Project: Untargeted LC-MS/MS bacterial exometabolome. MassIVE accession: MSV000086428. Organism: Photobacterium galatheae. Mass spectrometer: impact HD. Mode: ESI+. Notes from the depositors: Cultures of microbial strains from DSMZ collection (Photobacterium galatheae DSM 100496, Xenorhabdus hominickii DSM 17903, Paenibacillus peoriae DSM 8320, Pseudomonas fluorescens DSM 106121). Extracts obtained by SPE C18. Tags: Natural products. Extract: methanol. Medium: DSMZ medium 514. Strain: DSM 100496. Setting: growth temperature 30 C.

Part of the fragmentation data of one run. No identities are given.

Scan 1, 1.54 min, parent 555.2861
Peak m/z | Abund
--- | ---
555.288 | 1000
442.235 | 94
425.233 | 46
424.219 | 58
407.198 | 93
271.120 | 46
268.110 | 116
229.097 | 50
211.081 | 165
197.082 | 56
189.061 | 67
171.047 | 40
155.046 | 52
143.045 | 42
132.029 | 93
115.045 | 84
112.044 | 51
110.030 | 64

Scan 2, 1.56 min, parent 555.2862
Peak m/z | Abund
--- | ---
555.287 | 1000
460.246 | 36
443.240 | 40
442.232 | 161
396.225 | 80
329.185 | 38
285.139 | 40
271.124 | 60
268.113 | 49
211.083 | 234
197.074 | 49
189.058 | 87
172.080 | 40
155.049 | 48
132.028 | 171
115.046 | 50
113.030 | 40
110.029 | 46

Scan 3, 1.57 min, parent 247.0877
Peak m/z | Abund
--- | ---
197.065 | 216
188.042 | 98
184.048 | 95
174.062 | 151
170.031 | 176
168.050 | 113
160.043 | 108
158.060 | 103
157.052 | 92
156.049 | 1000
146.023 | 96
144.046 | 165
141.029 | 104
132.044 | 91
131.033 | 107
130.032 | 161
129.033 | 232
128.023 | 92

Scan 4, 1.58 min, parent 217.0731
Peak m/z | Abund
--- | ---
168.948 | 47
152.975 | 73
150.935 | 172
145.049 | 94
144.046 | 1000
143.038 | 85
134.961 | 92
132.922 | 89
130.028 | 42
116.946 | 164
98.931 | 175

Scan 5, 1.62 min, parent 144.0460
Peak m/z | Abund
--- | ---
144.045 | 1000
142.029 | 146
128.017 | 140
127.015 | 204
126.008 | 56
118.023 | 165
117.018 | 296
116.019 | 100
115.014 | 524
104.010 | 109
103.008 | 112
98.962 | 77
91.009 | 195
90.002 | 60
78.948 | 101

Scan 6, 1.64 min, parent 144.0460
Peak m/z | Abund
--- | ---
144.046 | 1000
142.031 | 61
136.998 | 83
128.012 | 136
127.013 | 79
118.034 | 52
117.019 | 246
116.018 | 104
115.013 | 344
103.011 | 99
102.004 | 47
94.966 | 67
91.008 | 147
88.994 | 85

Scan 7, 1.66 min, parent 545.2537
Peak m/z | Abund
--- | ---
414.189 | 196
386.193 | 341
329.169 | 330
311.158 | 163
286.120 | 113
258.125 | 194
252.115 | 114
244.070 | 683
201.095 | 158
197.106 | 136
190.059 | 119
189.059 | 1000
187.045 | 308
173.024 | 179
155.048 | 138
143.085 | 140
132.029 | 404
86.049 | 305

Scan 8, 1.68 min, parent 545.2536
Peak m/z | Abund
--- | ---
414.194 | 105
386.193 | 246
329.168 | 260
311.158 | 146
286.125 | 129
258.127 | 105
244.070 | 375
242.093 | 114
197.100 | 116
190.060 | 119
189.059 | 1000
187.043 | 360
183.083 | 103
171.046 | 141
143.083 | 159
132.029 | 323
86.049 | 170
86.015 | 136

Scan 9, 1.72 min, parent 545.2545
Peak m/z | Abund
--- | ---
414.190 | 163
386.193 | 239
329.168 | 196
315.151 | 106
312.152 | 96
244.071 | 497
240.111 | 100
190.061 | 112
189.059 | 1000
187.043 | 344
183.086 | 115
171.082 | 107
171.047 | 134
159.045 | 118
143.082 | 137
132.028 | 288
127.049 | 91
86.049 | 132

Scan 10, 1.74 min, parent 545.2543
Peak m/z | Abund
--- | ---
414.192 | 118
386.193 | 134
337.092 | 72
329.170 | 232
311.154 | 111
301.096 | 92
258.123 | 74
255.117 | 77
244.072 | 667
240.114 | 70
201.098 | 98
189.059 | 1000
188.045 | 70
187.043 | 194
143.084 | 154
132.029 | 227
86.048 | 125
86.014 | 77

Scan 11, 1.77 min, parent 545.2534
Peak m/z | Abund
--- | ---
414.189 | 83
386.190 | 122
329.170 | 298
312.139 | 88
311.156 | 69
258.122 | 100
244.071 | 446
240.111 | 62
189.058 | 1000
187.043 | 410
173.024 | 60
171.082 | 72
171.045 | 71
159.042 | 72
143.085 | 139
132.028 | 141
86.049 | 206
86.013 | 83

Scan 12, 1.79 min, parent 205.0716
Peak m/z | Abund
--- | ---
181.000 | 236
163.999 | 80
160.969 | 199
145.944 | 119
140.978 | 113
138.984 | 135
132.044 | 276
131.011 | 108
130.027 | 82
121.044 | 88
120.042 | 1000
118.979 | 81
115.015 | 68
114.001 | 239
105.027 | 169
103.011 | 273
102.926 | 75
91.008 | 478

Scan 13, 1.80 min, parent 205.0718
Peak m/z | Abund
--- | ---
181.000 | 204
162.987 | 75
160.971 | 134
145.944 | 83
140.975 | 74
138.982 | 79
132.044 | 245
131.013 | 111
130.027 | 56
120.970 | 135
120.940 | 56
120.042 | 1000
117.017 | 61
114.002 | 206
104.012 | 52
103.011 | 444
102.924 | 66
91.009 | 176

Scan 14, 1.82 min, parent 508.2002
Peak m/z | Abund
--- | ---
349.130 | 64
279.046 | 67
275.089 | 43
256.077 | 40
230.051 | 60
191.062 | 51
190.061 | 63
189.059 | 1000
177.072 | 60
173.027 | 74
156.043 | 43
145.026 | 88
132.028 | 90
127.048 | 53
121.043 | 56
120.041 | 456
86.013 | 140

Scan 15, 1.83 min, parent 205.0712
Peak m/z | Abund
--- | ---
181.000 | 107
162.986 | 67
138.983 | 101
132.044 | 219
131.013 | 86
130.027 | 88
121.045 | 55
120.042 | 1000
117.017 | 60
114.002 | 192
103.011 | 306
91.008 | 178

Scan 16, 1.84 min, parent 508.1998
Peak m/z | Abund
--- | ---
349.140 | 63
292.116 | 70
279.047 | 62
275.083 | 52
256.073 | 52
193.072 | 40
190.062 | 140
189.059 | 1000
185.029 | 48
177.071 | 46
173.024 | 60
171.046 | 52
145.025 | 65
132.027 | 52
121.043 | 47
120.041 | 580
86.013 | 142

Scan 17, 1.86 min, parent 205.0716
Peak m/z | Abund
--- | ---
180.999 | 180
163.959 | 45
162.989 | 124
160.970 | 89
138.982 | 48
132.043 | 171
131.013 | 134
130.028 | 65
121.045 | 90
120.042 | 1000
118.984 | 55
117.016 | 68
115.015 | 48
114.002 | 221
103.010 | 281
102.925 | 46
92.012 | 41
91.009 | 237

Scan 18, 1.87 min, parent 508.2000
Peak m/z | Abund
--- | ---
349.138 | 107
274.088 | 66
214.064 | 48
190.062 | 85
189.059 | 1000
185.027 | 65
173.025 | 72
171.044 | 77
145.026 | 48
132.028 | 111
129.065 | 49
121.045 | 52
120.042 | 657
110.029 | 60
86.014 | 160

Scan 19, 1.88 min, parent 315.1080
Peak m/z | Abund
--- | ---
292.971 | 44
212.986 | 154
194.973 | 186
176.959 | 107
155.027 | 49
152.973 | 87
150.029 | 79
149.025 | 1000
134.960 | 145
126.027 | 56
120.043 | 44
116.946 | 123
104.991 | 355
98.933 | 145

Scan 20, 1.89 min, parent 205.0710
Peak m/z | Abund
--- | ---
181.001 | 175
162.988 | 139
145.986 | 62
144.973 | 65
138.982 | 145
136.992 | 130
132.043 | 203
131.012 | 199
121.047 | 96
120.969 | 143
120.042 | 1000
118.982 | 108
115.011 | 66
114.002 | 249
105.029 | 64
103.010 | 531
102.924 | 61
91.009 | 212

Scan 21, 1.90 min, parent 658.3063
Peak m/z | Abund
--- | ---
658.307 | 1000
528.251 | 220
527.242 | 553
500.250 | 123
499.249 | 364
456.201 | 214
399.177 | 528
371.182 | 451
357.163 | 119
318.115 | 208
286.123 | 222
286.085 | 666
240.080 | 132
229.096 | 158
201.100 | 144
183.083 | 159
171.044 | 303
132.029 | 236

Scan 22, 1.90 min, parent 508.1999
Peak m/z | Abund
--- | ---
349.135 | 44
331.118 | 40
256.078 | 110
190.061 | 114
189.059 | 1000
173.024 | 135
170.029 | 58
132.027 | 108
127.014 | 42
120.042 | 532
110.030 | 57
86.014 | 278

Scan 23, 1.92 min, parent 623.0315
Peak m/z | Abund
--- | ---
623.032 | 1000
558.013 | 274
541.007 | 89
540.003 | 784
477.984 | 321
475.988 | 184
457.975 | 53
455.980 | 151
415.964 | 109
413.968 | 115
395.954 | 38
393.961 | 167
351.948 | 73
331.939 | 71
289.924 | 49

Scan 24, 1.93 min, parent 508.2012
Peak m/z | Abund
--- | ---
349.137 | 64
337.099 | 46
274.090 | 63
256.079 | 130
190.060 | 91
189.059 | 1000
173.026 | 97
171.052 | 48
170.029 | 63
120.041 | 392
115.045 | 44
86.013 | 167

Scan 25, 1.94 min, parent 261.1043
Peak m/z | Abund
--- | ---
261.103 | 63
200.991 | 161
194.993 | 52
185.966 | 77
176.978 | 79
170.039 | 73
157.983 | 49
156.995 | 64
155.047 | 57
154.040 | 91
152.974 | 375
136.038 | 118
134.960 | 499
120.040 | 55
116.946 | 744
113.029 | 60
107.008 | 213
98.931 | 1000

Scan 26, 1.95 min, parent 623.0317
Peak m/z | Abund
--- | ---
623.032 | 1000
558.014 | 283
541.005 | 94
540.002 | 824
477.983 | 307
475.987 | 176
457.977 | 42
455.980 | 162
415.963 | 106
413.967 | 117
393.960 | 195
351.947 | 65
331.940 | 88
291.921 | 36
289.925 | 49

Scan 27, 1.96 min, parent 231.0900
Peak m/z | Abund
--- | ---
196.048 | 42
188.044 | 41
169.055 | 46
168.050 | 265
159.068 | 86
158.064 | 1000
157.056 | 127
156.047 | 130
154.032 | 101
150.935 | 93
146.025 | 82
144.044 | 135
143.037 | 509
130.028 | 151
118.026 | 79

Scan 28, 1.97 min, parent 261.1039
Peak m/z | Abund
--- | ---
261.102 | 113
200.991 | 194
194.991 | 114
185.963 | 81
182.980 | 56
176.979 | 94
170.037 | 86
158.965 | 70
156.995 | 71
155.049 | 109
154.041 | 135
152.974 | 401
136.040 | 172
134.960 | 431
120.041 | 127
116.946 | 675
107.007 | 377
98.932 | 1000

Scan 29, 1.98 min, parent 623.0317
Peak m/z | Abund
--- | ---
623.032 | 1000
559.017 | 39
558.014 | 287
541.007 | 102
540.003 | 833
477.984 | 323
475.987 | 188
457.977 | 51
455.981 | 159
415.963 | 108
413.969 | 114
393.961 | 182
353.943 | 44
351.948 | 69
331.940 | 79
289.928 | 39

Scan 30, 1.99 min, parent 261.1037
Peak m/z | Abund
--- | ---
261.104 | 128
200.991 | 199
194.990 | 136
188.078 | 82
185.965 | 103
176.977 | 90
170.039 | 140
155.048 | 114
154.040 | 297
152.974 | 370
136.039 | 320
134.960 | 747
120.042 | 246
116.946 | 971
113.028 | 90
107.006 | 399
98.931 | 1000
86.014 | 88

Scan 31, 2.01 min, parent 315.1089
Peak m/z | Abund
--- | ---
292.968 | 43
212.987 | 102
194.973 | 316
176.965 | 94
152.972 | 46
150.030 | 148
149.025 | 1000
134.958 | 149
126.029 | 271
116.946 | 158
111.004 | 57
110.029 | 83
105.995 | 50
104.991 | 367
98.931 | 129

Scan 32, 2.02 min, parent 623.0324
Peak m/z | Abund
--- | ---
623.033 | 1000
559.017 | 46
558.016 | 288
541.006 | 92
540.003 | 883
478.985 | 44
477.984 | 290
475.988 | 177
457.978 | 41
455.982 | 171
415.964 | 115
413.967 | 125
393.962 | 176
353.943 | 44
351.949 | 71
331.939 | 76
289.926 | 45

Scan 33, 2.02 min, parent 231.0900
Peak m/z | Abund
--- | ---
169.054 | 59
168.050 | 305
167.043 | 53
159.068 | 100
158.064 | 1000
157.056 | 135
156.048 | 102
154.032 | 114
146.026 | 64
144.043 | 91
143.038 | 393
130.028 | 165
118.026 | 58

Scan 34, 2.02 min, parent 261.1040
Peak m/z | Abund
--- | ---
261.106 | 116
200.990 | 208
194.992 | 84
185.967 | 94
170.066 | 119
170.038 | 578
155.047 | 117
154.041 | 256
152.974 | 357
136.039 | 270
134.960 | 524
120.042 | 386
116.946 | 738
114.017 | 78
107.006 | 385
98.932 | 1000
86.013 | 142
70.015 | 78

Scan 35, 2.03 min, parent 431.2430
Peak m/z | Abund
--- | ---
282.164 | 205
231.112 | 194
201.096 | 500
189.060 | 135
187.078 | 83
185.066 | 108
183.084 | 406
173.100 | 284
171.045 | 99
159.078 | 240
149.030 | 111
143.049 | 137
141.066 | 80
132.029 | 1000
127.051 | 86
86.049 | 439
86.015 | 129
72.031 | 191

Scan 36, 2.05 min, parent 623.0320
Peak m/z | Abund
--- | ---
623.032 | 1000
559.016 | 36
558.015 | 308
541.003 | 82
540.003 | 839
477.984 | 305
475.987 | 152
457.978 | 40
455.981 | 151
415.963 | 125
413.969 | 130
393.960 | 171
373.953 | 35
353.944 | 41
351.948 | 59
333.936 | 40
331.939 | 74
289.927 | 38

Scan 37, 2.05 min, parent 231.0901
Peak m/z | Abund
--- | ---
188.042 | 50
169.054 | 42
168.050 | 326
159.067 | 93
158.064 | 1000
157.056 | 112
156.047 | 152
154.032 | 164
150.935 | 95
146.026 | 102
144.044 | 121
143.037 | 410
130.028 | 193

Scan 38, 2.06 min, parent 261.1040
Peak m/z | Abund
--- | ---
261.105 | 136
200.990 | 155
194.990 | 127
185.964 | 134
170.064 | 127
170.038 | 498
155.048 | 119
154.040 | 140
152.974 | 376
136.040 | 275
134.960 | 483
131.013 | 79
120.042 | 442
116.946 | 650
113.028 | 85
107.006 | 339
98.931 | 1000
86.013 | 151

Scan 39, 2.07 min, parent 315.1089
Peak m/z | Abund
--- | ---
292.966 | 43
212.987 | 146
194.974 | 233
176.958 | 73
152.973 | 75
150.029 | 72
149.026 | 1000
134.959 | 95
126.028 | 214
116.945 | 132
110.029 | 42
105.994 | 55
104.991 | 371
98.932 | 262

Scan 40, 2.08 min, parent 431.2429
Peak m/z | Abund
--- | ---
282.163 | 164
231.111 | 65
215.117 | 64
201.096 | 399
189.058 | 83
187.079 | 51
184.085 | 41
183.083 | 436
173.098 | 195
171.046 | 55
159.079 | 176
149.024 | 41
133.033 | 42
132.028 | 1000
129.070 | 58
86.049 | 356
86.013 | 187
72.030 | 164

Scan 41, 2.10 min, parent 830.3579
Peak m/z | Abund
--- | ---
830.360 | 678
643.277 | 263
642.272 | 1000
624.273 | 171
614.277 | 416
596.268 | 106
530.190 | 204
529.186 | 442
474.214 | 173
472.159 | 143
425.191 | 94
386.188 | 101
357.131 | 250
329.129 | 119
302.156 | 93
286.086 | 397
190.059 | 136
189.059 | 676

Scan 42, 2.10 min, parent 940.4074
Peak m/z | Abund
--- | ---
940.407 | 1000
922.399 | 30
883.387 | 39
786.328 | 55
698.286 | 102
697.283 | 276
679.265 | 30
568.235 | 37
545.223 | 85
512.215 | 31
511.220 | 29
396.179 | 97
339.148 | 28
245.112 | 27
244.108 | 133
242.095 | 29
155.048 | 73
127.048 | 86

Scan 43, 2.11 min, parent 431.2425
Peak m/z | Abund
--- | ---
282.163 | 234
231.109 | 143
215.115 | 77
202.102 | 51
201.097 | 480
189.059 | 66
187.077 | 64
184.086 | 73
183.084 | 487
174.103 | 66
173.098 | 281
159.081 | 297
143.046 | 53
132.028 | 1000
129.064 | 52
86.050 | 448
86.013 | 148
72.030 | 119

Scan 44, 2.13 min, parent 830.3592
Peak m/z | Abund
--- | ---
830.361 | 753
644.282 | 90
643.271 | 212
642.272 | 1000
624.262 | 94
614.276 | 367
596.262 | 92
545.248 | 84
529.188 | 529
474.210 | 135
472.169 | 113
414.190 | 124
357.130 | 407
329.133 | 101
286.085 | 255
242.090 | 117
229.057 | 109
189.059 | 732

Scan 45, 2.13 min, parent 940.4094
Peak m/z | Abund
--- | ---
940.406 | 1000
922.390 | 28
883.392 | 43
786.328 | 45
699.291 | 33
698.290 | 79
697.280 | 226
679.270 | 50
669.287 | 36
568.235 | 37
545.217 | 60
543.198 | 28
512.210 | 32
511.211 | 55
396.179 | 52
368.183 | 30
244.108 | 153
155.047 | 64

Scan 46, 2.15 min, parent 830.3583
Peak m/z | Abund
--- | ---
830.358 | 791
644.287 | 91
643.279 | 421
642.274 | 1000
624.258 | 186
615.278 | 98
614.278 | 343
530.184 | 106
529.186 | 429
527.250 | 89
474.214 | 173
472.159 | 148
426.158 | 94
357.129 | 436
286.085 | 317
242.094 | 80
229.056 | 86
189.058 | 611

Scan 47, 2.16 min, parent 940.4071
Peak m/z | Abund
--- | ---
940.408 | 1000
883.395 | 28
786.321 | 40
698.283 | 85
697.279 | 162
680.279 | 38
679.269 | 45
568.237 | 48
545.219 | 66
543.205 | 40
511.209 | 58
396.177 | 87
339.153 | 30
325.132 | 23
268.111 | 26
244.109 | 139
155.048 | 95
127.049 | 62

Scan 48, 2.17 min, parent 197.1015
Peak m/z | Abund
--- | ---
197.102 | 248
173.955 | 114
169.103 | 268
168.948 | 163
154.041 | 840
152.974 | 199
150.935 | 1000
141.102 | 121
134.959 | 236
132.921 | 672
124.074 | 257
116.946 | 385
100.032 | 125
98.931 | 540
98.016 | 167
90.902 | 188
72.887 | 140
70.013 | 299

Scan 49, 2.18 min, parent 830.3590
Peak m/z | Abund
--- | ---
830.360 | 782
644.275 | 83
643.276 | 389
642.274 | 1000
624.264 | 110
614.281 | 262
530.191 | 110
529.186 | 452
474.215 | 102
426.155 | 85
414.156 | 103
357.129 | 344
329.128 | 103
302.153 | 110
286.085 | 209
242.091 | 111
190.063 | 98
189.059 | 723

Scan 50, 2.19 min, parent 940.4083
Peak m/z | Abund
--- | ---
940.409 | 1000
922.399 | 53
883.375 | 30
787.335 | 37
786.328 | 65
699.285 | 32
698.287 | 91
697.280 | 267
679.264 | 71
568.233 | 48
545.220 | 78
543.200 | 29
511.213 | 91
396.176 | 59
339.153 | 28
244.108 | 177
155.048 | 66
127.049 | 84

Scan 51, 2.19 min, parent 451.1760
Peak m/z | Abund
--- | ---
237.103 | 203
194.971 | 80
187.080 | 67
173.024 | 181
171.046 | 78
156.046 | 69
155.048 | 88
145.025 | 124
136.039 | 127
132.028 | 441
129.065 | 266
127.049 | 124
121.045 | 124
120.041 | 1000
110.030 | 121
86.013 | 159
84.032 | 94
70.014 | 93

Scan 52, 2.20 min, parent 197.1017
Peak m/z | Abund
--- | ---
197.102 | 379
169.103 | 264
168.947 | 115
155.044 | 96
154.040 | 1000
153.032 | 135
152.974 | 133
150.935 | 697
141.103 | 109
134.960 | 173
132.921 | 341
124.073 | 318
116.946 | 202
100.032 | 115
98.931 | 344
98.015 | 220
90.902 | 107
70.014 | 361

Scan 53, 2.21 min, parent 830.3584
Peak m/z | Abund
--- | ---
830.357 | 752
644.278 | 86
643.275 | 353
642.273 | 1000
624.262 | 96
615.281 | 127
614.278 | 365
530.189 | 89
529.185 | 481
472.163 | 95
414.183 | 87
357.130 | 317
329.132 | 101
302.155 | 113
286.085 | 285
242.089 | 101
229.061 | 87
189.059 | 707

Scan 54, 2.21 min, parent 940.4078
Peak m/z | Abund
--- | ---
940.407 | 1000
922.393 | 35
787.339 | 30
786.333 | 63
698.282 | 86
697.283 | 276
680.273 | 26
679.270 | 68
669.290 | 31
568.232 | 31
545.218 | 53
543.203 | 31
511.211 | 68
396.178 | 82
325.138 | 28
244.108 | 148
155.050 | 94
127.048 | 99

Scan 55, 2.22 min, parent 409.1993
Peak m/z | Abund
--- | ---
279.080 | 128
251.082 | 185
233.068 | 72
229.095 | 47
201.097 | 171
189.058 | 68
171.046 | 47
156.042 | 64
137.041 | 85
136.039 | 1000
132.029 | 74
129.064 | 67
120.040 | 123
119.009 | 85
110.030 | 69
86.049 | 168
86.013 | 99
70.014 | 54

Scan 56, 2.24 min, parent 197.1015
Peak m/z | Abund
--- | ---
197.102 | 361
169.103 | 277
168.949 | 150
154.041 | 1000
153.032 | 178
152.973 | 151
150.935 | 716
141.103 | 149
134.960 | 209
132.921 | 386
124.074 | 330
116.946 | 232
100.032 | 104
98.931 | 376
98.017 | 214
90.902 | 124
72.030 | 103
70.014 | 374

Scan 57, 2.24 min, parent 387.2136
Peak m/z | Abund
--- | ---
286.159 | 115
238.095 | 81
230.135 | 97
229.132 | 1000
183.121 | 91
159.044 | 67
155.048 | 282
131.044 | 104
127.048 | 374
113.030 | 47
110.030 | 40
86.012 | 70
70.014 | 260

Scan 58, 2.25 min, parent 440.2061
Peak m/z | Abund
--- | ---
338.177 | 138
337.173 | 586
272.142 | 130
267.099 | 145
266.094 | 896
238.098 | 216
197.101 | 112
189.061 | 199
183.048 | 155
170.105 | 91
169.103 | 1000
143.047 | 134
141.031 | 70
132.028 | 135
127.048 | 138
110.029 | 144
86.013 | 162
70.015 | 273

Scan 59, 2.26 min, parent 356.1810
Peak m/z | Abund
--- | ---
331.105 | 363
329.143 | 586
312.115 | 154
301.146 | 168
271.128 | 151
270.126 | 1000
211.081 | 148
197.076 | 223
173.062 | 419
155.048 | 252
129.064 | 214
120.041 | 130
116.031 | 193
115.046 | 184
112.046 | 222
110.030 | 279
86.050 | 500
70.013 | 232

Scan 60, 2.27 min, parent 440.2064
Peak m/z | Abund
--- | ---
338.176 | 104
337.175 | 635
272.142 | 140
267.098 | 76
266.095 | 744
238.097 | 115
197.102 | 104
189.058 | 95
183.047 | 128
170.107 | 83
169.103 | 1000
169.030 | 173
155.049 | 76
143.046 | 55
141.030 | 105
110.030 | 67
86.013 | 89
70.014 | 491

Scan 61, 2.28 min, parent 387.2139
Peak m/z | Abund
--- | ---
286.157 | 155
238.097 | 82
230.135 | 90
229.132 | 1000
183.120 | 52
159.044 | 70
156.047 | 46
155.048 | 261
131.046 | 62
127.049 | 332
110.030 | 47
86.013 | 68
70.014 | 188

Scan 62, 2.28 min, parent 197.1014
Peak m/z | Abund
--- | ---
197.102 | 217
173.955 | 89
169.102 | 136
168.949 | 169
155.941 | 71
154.041 | 572
152.975 | 173
150.935 | 1000
134.959 | 228
132.922 | 573
124.073 | 241
116.946 | 273
98.932 | 454
98.016 | 217
90.902 | 211
72.886 | 122
72.030 | 107
70.014 | 140

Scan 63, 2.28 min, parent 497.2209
Peak m/z | Abund
--- | ---
280.087 | 119
279.080 | 350
251.082 | 348
233.070 | 144
229.095 | 137
219.111 | 132
207.088 | 76
201.097 | 396
189.058 | 63
156.044 | 64
155.048 | 75
137.044 | 90
136.039 | 1000
132.029 | 72
110.030 | 68
86.050 | 173
86.013 | 57
70.015 | 64

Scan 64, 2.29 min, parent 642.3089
Peak m/z | Abund
--- | ---
642.310 | 631
470.255 | 524
426.192 | 738
398.195 | 529
369.166 | 510
341.170 | 1000
323.156 | 217
274.121 | 790
270.089 | 754
256.109 | 427
254.130 | 210
252.077 | 211
217.094 | 965
197.102 | 260
169.102 | 859
155.048 | 468
127.048 | 206
70.014 | 218

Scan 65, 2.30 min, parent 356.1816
Peak m/z | Abund
--- | ---
330.145 | 82
329.144 | 537
312.116 | 245
301.146 | 214
271.129 | 123
270.126 | 1000
214.104 | 113
197.077 | 277
173.062 | 663
173.025 | 116
155.048 | 281
145.025 | 67
129.065 | 73
116.030 | 244
115.046 | 194
112.046 | 192
86.050 | 993
70.014 | 214

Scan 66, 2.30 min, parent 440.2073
Peak m/z | Abund
--- | ---
338.177 | 95
337.174 | 587
272.142 | 114
267.097 | 143
266.095 | 790
238.095 | 138
197.102 | 83
189.058 | 72
183.048 | 147
170.106 | 102
169.103 | 1000
169.030 | 126
155.049 | 68
143.047 | 70
141.031 | 63
127.048 | 68
86.012 | 61
70.014 | 427

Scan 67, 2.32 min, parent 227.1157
Peak m/z | Abund
--- | ---
227.115 | 1000
199.118 | 505
182.090 | 50
181.104 | 63
171.044 | 84
170.037 | 990
153.106 | 273
152.024 | 49
143.047 | 74
136.076 | 423
114.050 | 222
114.014 | 445
98.003 | 68
95.998 | 51
86.049 | 267
86.013 | 512
70.014 | 115
67.997 | 113

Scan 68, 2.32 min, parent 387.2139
Peak m/z | Abund
--- | ---
361.114 | 147
343.106 | 80
286.159 | 100
238.095 | 85
230.134 | 188
229.132 | 1000
183.120 | 125
159.043 | 81
155.049 | 371
132.030 | 66
129.064 | 81
127.049 | 194
116.947 | 66
110.029 | 87
86.050 | 65
86.013 | 114
72.031 | 65
70.014 | 292

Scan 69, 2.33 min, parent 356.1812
Peak m/z | Abund
--- | ---
329.142 | 503
312.116 | 285
301.145 | 168
284.118 | 95
271.129 | 142
270.127 | 1000
214.105 | 117
197.075 | 291
173.061 | 614
173.026 | 120
155.049 | 282
145.025 | 86
116.031 | 227
115.046 | 161
112.046 | 220
110.029 | 90
86.050 | 936
70.014 | 178

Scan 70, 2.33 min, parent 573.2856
Peak m/z | Abund
--- | ---
573.286 | 490
475.217 | 196
474.214 | 1000
399.179 | 298
385.161 | 130
371.182 | 233
361.161 | 111
304.135 | 97
286.122 | 122
286.086 | 448
258.124 | 124
229.095 | 182
213.099 | 117
201.097 | 241
189.059 | 128
185.100 | 98
171.046 | 186
86.013 | 116

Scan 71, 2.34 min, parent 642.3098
Peak m/z | Abund
--- | ---
642.310 | 696
470.256 | 565
426.190 | 659
398.194 | 604
369.167 | 500
341.169 | 999
323.156 | 270
274.122 | 952
270.090 | 764
256.109 | 462
254.129 | 308
252.077 | 251
224.080 | 219
217.094 | 1000
169.103 | 964
155.048 | 638
127.048 | 359
70.014 | 364

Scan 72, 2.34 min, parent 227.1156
Peak m/z | Abund
--- | ---
227.116 | 1000
199.117 | 370
181.104 | 69
171.041 | 81
170.038 | 369
154.089 | 148
153.104 | 230
143.045 | 86
137.079 | 60
136.076 | 370
128.069 | 64
114.051 | 386
114.015 | 345
94.020 | 48
86.050 | 207
86.013 | 736
70.014 | 59
67.997 | 114

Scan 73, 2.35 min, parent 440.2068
Peak m/z | Abund
--- | ---
338.176 | 200
337.174 | 547
272.142 | 159
267.098 | 152
266.095 | 779
238.097 | 154
197.102 | 164
189.061 | 267
183.047 | 177
173.062 | 120
170.106 | 168
169.102 | 1000
155.047 | 153
143.046 | 121
132.027 | 136
127.048 | 154
86.013 | 242
70.014 | 468

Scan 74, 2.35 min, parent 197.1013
Peak m/z | Abund
--- | ---
197.101 | 190
169.102 | 110
168.950 | 219
154.041 | 294
152.974 | 212
150.935 | 1000
148.936 | 82
142.919 | 84
134.959 | 281
132.922 | 467
124.074 | 222
116.946 | 331
108.916 | 91
98.933 | 352
98.015 | 154
90.901 | 131
72.888 | 99
70.014 | 130
